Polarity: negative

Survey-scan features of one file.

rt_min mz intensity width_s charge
15.86 960.586 7.5e1 13 -
15.88 960.604 7.1e1 6 -
15.96 467.315 1.4e2 7 1
15.98 199.851 8.9e1 33 -
15.98 216.854 4.4e1 13 -
16.21 481.328 5.6e1 5 -
16.24 113.926 4.8e1 22 -
16.25 101.931 4.5e1 6 -
16.26 684.506 1.4e2 11 1
16.26 200.857 1.3e2 38 -
16.29 683.504 2.4e2 12 -
16.30 741.421 4.8e1 5 -
16.33 200.859 1.0e2 8 -
16.35 605.274 5.8e2 4 1
16.35 653.257 1.5e2 4 1
16.35 637.262 1.5e2 4 -
16.35 669.253 6.5e1 4 -
16.35 636.254 7.6e1 4 -
16.37 572.429 3.2e2 15 1
16.38 144.924 5.5e1 16 -
16.39 881.495 1.1e2 5 1
16.40 953.543 4.6e2 4 1
16.40 847.420 4.5e1 5 -
16.41 907.546 1.3e2 3 1
16.41 841.452 8.0e1 4 1
16.41 199.851 7.1e1 21 -
16.41 943.518 6.5e1 4 -
16.44 495.313 1.9e2 5 1
16.44 423.327 6.9e1 5 -
16.51 805.622 4.6e1 11 -
16.52 523.349 5.1e1 5 -
16.53 713.477 4.2e1 11 -
16.54 683.502 6.2e1 5 -
16.58 451.318 9.6e2 4 1
16.61 467.344 6.9e1 4 -
16.61 136.893 4.2e1 15 -
16.62 683.492 4.5e1 5 -
16.68 200.857 1.1e2 36 -
16.78 915.600 5.1e1 3 -
16.90 199.851 7.4e1 13 -
